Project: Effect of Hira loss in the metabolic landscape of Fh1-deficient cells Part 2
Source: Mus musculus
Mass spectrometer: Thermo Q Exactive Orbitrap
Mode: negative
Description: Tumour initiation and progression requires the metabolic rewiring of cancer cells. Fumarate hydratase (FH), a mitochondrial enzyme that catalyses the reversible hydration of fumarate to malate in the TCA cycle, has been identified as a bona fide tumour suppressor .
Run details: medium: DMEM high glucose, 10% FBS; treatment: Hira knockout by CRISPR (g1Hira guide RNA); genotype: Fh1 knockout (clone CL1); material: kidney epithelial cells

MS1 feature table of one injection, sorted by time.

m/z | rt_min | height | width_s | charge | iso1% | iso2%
265.181 | 1.43 | 3.3e5 | 12 | - | - | -
542.347 | 1.43 | 3.1e5 | 14 | - | - | -
373.143 | 1.43 | 2.9e5 | 10 | - | - | -
540.331 | 1.43 | 2.9e5 | 10 | - | - | -
322.166 | 1.43 | 2.9e5 | 14 | - | - | -
526.295 | 1.43 | 2.8e5 | 16 | - | - | -
477.168 | 1.43 | 2.2e5 | 11 | - | - | -
429.080 | 1.43 | 2.1e5 | 10 | - | - | -
443.229 | 1.43 | 2.1e5 | 11 | - | - | -
435.252 | 1.43 | 2.1e5 | 12 | - | - | -
375.158 | 1.43 | 2.1e5 | 10 | - | - | -
173.118 | 1.43 | 1.8e5 | 12 | - | - | -
498.290 | 1.43 | 1.7e5 | 9 | - | - | -
568.363 | 1.43 | 1.6e5 | 12 | - | - | -
262.145 | 1.43 | 1.4e5 | 10 | - | - | -
71.014 | 1.43 | 1.3e5 | 20 | - | - | -
337.167 | 1.43 | 1.1e5 | 8 | - | - | -
436.284 | 1.46 | 1.1e6 | 12 | 1 | 34 | -
554.311 | 1.46 | 8.4e5 | 11 | - | - | -
202.091 | 1.46 | 5.6e5 | 6 | - | - | -
450.263 | 1.46 | 3.1e5 | 11 | 1 | 44 | -
474.235 | 1.46 | 2.2e5 | 12 | - | - | -
604.327 | 1.46 | 2.0e5 | 12 | - | - | -
475.171 | 1.46 | 2.0e5 | 15 | - | - | -
409.236 | 1.46 | 1.8e5 | 12 | - | - | -
402.178 | 1.46 | 1.8e5 | 9 | - | - | -
199.134 | 1.46 | 1.6e5 | 16 | - | - | -
273.134 | 1.46 | 1.6e5 | 16 | - | - | -
474.263 | 1.46 | 1.5e5 | 6 | - | - | -
598.287 | 1.46 | 1.5e5 | 8 | - | - | -
610.374 | 1.46 | 1.3e5 | 10 | - | - | -
119.035 | 1.46 | 1.1e5 | 50 | - | - | -
407.221 | 1.46 | 1.0e5 | 10 | - | - | -
215.129 | 1.46 | 9.5e4 | 15 | - | - | -
464.315 | 1.48 | 5.5e5 | 15 | - | - | -
227.990 | 1.48 | 3.6e5 | 14 | - | - | -
166.040 | 1.48 | 3.6e5 | 8 | - | - | -
329.162 | 1.48 | 2.7e5 | 10 | - | - | -
452.279 | 1.48 | 2.5e5 | 11 | - | - | -
528.293 | 1.48 | 2.5e5 | 9 | - | - | -
185.118 | 1.48 | 2.2e5 | 11 | - | - | -
300.088 | 1.48 | 1.9e5 | 12 | - | - | -
353.234 | 1.48 | 1.7e5 | 6 | - | - | -
580.326 | 1.48 | 1.7e5 | 9 | - | - | -
369.192 | 1.48 | 1.6e5 | 6 | - | - | -
253.087 | 1.48 | 1.5e5 | 10 | - | - | -
271.119 | 1.48 | 1.1e5 | 11 | - | - | -
242.176 | 1.50 | 6.2e5 | 5 | - | - | -
355.177 | 1.50 | 4.3e5 | 7 | - | - | -
167.108 | 1.50 | 3.5e5 | 6 | - | - | -
217.087 | 1.50 | 3.4e5 | 10 | - | - | -
251.129 | 1.50 | 3.4e5 | 10 | - | - | -
633.377 | 1.50 | 3.3e5 | 12 | 1 | 45 | -
285.207 | 1.50 | 2.4e5 | 16 | - | - | -
193.087 | 1.50 | 2.1e5 | 9 | - | - | -
155.108 | 1.50 | 2.0e5 | 79 | - | - | -
317.179 | 1.50 | 2.0e5 | 6 | - | - | -
369.313 | 1.50 | 1.9e5 | 6 | - | - | -
240.144 | 1.50 | 1.6e5 | 14 | - | - | -
201.023 | 1.50 | 1.3e5 | 7 | - | - | -
332.245 | 1.50 | 1.3e5 | 7 | - | - | -
123.902 | 1.50 | 1.0e5 | 39 | - | - | -
285.126 | 1.52 | 9.3e5 | 5 | - | - | -
341.281 | 1.52 | 7.1e5 | 7 | - | - | -
238.109 | 1.52 | 5.0e5 | 11 | - | - | -
211.098 | 1.52 | 4.3e5 | 7 | - | - | -
243.172 | 1.52 | 4.3e5 | 6 | - | - | -
353.161 | 1.52 | 4.0e5 | 9 | - | - | -
555.314 | 1.52 | 3.0e5 | 12 | - | - | -
225.113 | 1.52 | 2.4e5 | 7 | - | - | -
163.077 | 1.52 | 1.8e5 | 7 | - | - | -
197.082 | 1.52 | 1.8e5 | 7 | - | - | -
198.077 | 1.52 | 1.8e5 | 6 | - | - | -
153.092 | 1.52 | 1.3e5 | 10 | - | - | -
209.082 | 1.52 | 1.2e5 | 7 | - | - | -
213.077 | 1.54 | 6.8e5 | 7 | - | - | -
182.010 | 1.54 | 4.2e5 | 9 | - | - | -
378.242 | 1.54 | 3.2e5 | 6 | - | - | -
358.199 | 1.54 | 2.7e5 | 5 | - | - | -
183.102 | 1.54 | 2.6e5 | 12 | - | - | -
231.087 | 1.54 | 2.3e5 | 7 | - | - | -
241.108 | 1.54 | 2.1e5 | 11 | - | - | -
227.129 | 1.54 | 2.1e5 | 15 | - | - | -
201.113 | 1.54 | 2.0e5 | 9 | - | - | -
191.129 | 1.54 | 1.9e5 | 10 | - | - | -
239.093 | 1.54 | 1.9e5 | 7 | - | - | -
243.124 | 1.54 | 1.7e5 | 12 | - | - | -
199.116 | 1.54 | 1.6e5 | 14 | - | - | -
159.103 | 1.54 | 1.6e5 | 7 | - | - | -
213.113 | 1.54 | 1.5e5 | 7 | - | - | -
173.082 | 1.54 | 1.4e5 | 16 | - | - | -
167.071 | 1.54 | 1.4e5 | 11 | - | - | -
257.103 | 1.54 | 1.3e5 | 5 | - | - | -
211.061 | 1.54 | 1.2e5 | 9 | - | - | -
152.072 | 1.54 | 9.5e4 | 6 | - | - | -
172.098 | 1.56 | 6.3e5 | 5 | - | - | -
314.173 | 1.56 | 3.5e5 | 4 | - | - | -
227.093 | 1.56 | 3.5e5 | 10 | - | - | -
301.121 | 1.56 | 3.2e5 | 5 | - | - | -
199.098 | 1.56 | 3.2e5 | 9 | - | - | -
